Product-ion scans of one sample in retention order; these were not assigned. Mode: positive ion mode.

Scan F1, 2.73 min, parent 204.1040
mz,intensity
86.0658,890
89.0080,78
91.0221,65
93.0394,58
95.0576,83
98.0683,63
103.0250,111
105.0402,96
107.0566,64
116.0230,149
118.0339,94
120.0531,212
144.0191,690
146.0368,67
158.0928,162
162.0327,999
163.0364,59
188.1241,108

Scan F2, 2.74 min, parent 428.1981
mz,intensity
84.0503,130
86.0660,216
104.0782,130
110.0429,146
127.0067,100
129.0761,117
130.0242,115
136.0496,124
152.0332,999
184.0528,528
186.0856,117
213.0253,121
215.1196,144
229.1367,379
230.1403,100
231.0354,132
426.2269,109
428.1962,116

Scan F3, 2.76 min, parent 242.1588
mz,intensity
70.0325,123
81.0372,33
83.0297,38
84.0492,43
91.0253,33
100.0465,736
101.0499,36
110.0433,194
117.0412,47
119.0582,45
127.0066,46
128.0450,999
129.0460,44
132.0565,37
142.0523,32
156.0575,41
160.0536,44
178.0302,31

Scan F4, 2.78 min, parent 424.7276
mz,intensity
70.0327,405
102.0267,336
120.0542,315
129.0396,264
141.0778,659
147.0523,892
169.0751,650
175.0498,299
191.0974,199
219.0944,252
229.1115,252
233.1480,178
253.1502,244
316.1534,290
337.6915,999
338.1931,423
342.2027,134
359.2302,275

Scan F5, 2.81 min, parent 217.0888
mz,intensity
83.0179,353
99.0152,42
101.0313,206
111.0162,641
113.0321,189
127.0499,150
129.0404,32
137.0330,38
155.0469,999
156.0480,42
156.0692,34
173.0588,398
174.0649,38
217.0885,66

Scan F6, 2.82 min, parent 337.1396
mz,intensity
79.0228,33
105.0417,62
110.0077,53
121.0744,59
135.9891,149
137.0210,45
149.0730,33
153.0173,999
154.0021,73
154.0174,74
258.1082,35
319.1283,223
320.1292,31
337.1397,91

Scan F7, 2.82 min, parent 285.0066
mz,intensity
65.0056,39
92.0199,687
93.0239,47
108.0164,999
109.0203,40
110.0325,49
127.0064,143
129.9905,87
155.9881,810
157.9837,31
185.0790,37
186.0845,66
205.1142,41
228.1577,40
242.1391,33
266.1704,35

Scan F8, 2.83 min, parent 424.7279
mz,intensity
86.0665,193
110.0433,139
120.0542,125
129.0749,146
136.0380,185
147.0517,130
185.0781,177
185.1441,133
186.0874,211
213.1390,134
215.1222,168
230.0783,150
239.0739,136
290.1482,999
291.1479,184
292.1628,195
422.1956,229
423.2021,141

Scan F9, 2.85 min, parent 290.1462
mz,intensity
84.0133,72
93.0392,74
95.0559,71
127.0066,424
130.0389,76
139.0067,71
158.0599,123
166.1107,160
174.0546,143
184.1125,891
185.0768,83
186.0853,195
202.1235,108
214.1410,97
226.1253,108
230.1213,393
244.1380,999
245.1408,92

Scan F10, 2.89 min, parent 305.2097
mz,intensity
110.0330,172
135.0667,270
136.0736,110
138.0300,201
152.0706,54
153.0786,119
163.0645,109
181.0764,66
230.1361,47
244.1535,72
248.1484,72
259.2020,83
260.1497,62
262.1647,81
269.1866,87
287.1982,517
288.1851,127
305.2097,999

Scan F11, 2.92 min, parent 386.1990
mz,intensity
95.0306,40
187.1274,35
213.1088,52
214.1252,50
230.1353,36
242.1374,46
294.1822,31
322.1795,542
323.1826,126
324.1942,160
340.1910,999
341.1940,246
342.2015,57
368.1868,109
386.1987,367

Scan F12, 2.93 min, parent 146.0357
mz,intensity
90.0157,53
91.0244,999
92.0280,61
117.0302,598
118.0383,618
119.0415,56
128.0238,46

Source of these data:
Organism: Bondarzewia occidentalis
Instrument: impact HD
Extract: methanol
Setting: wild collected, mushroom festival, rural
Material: mushroom fruiting body tissue
Project: Mount Pisgah Mushrooms 2019 Samples
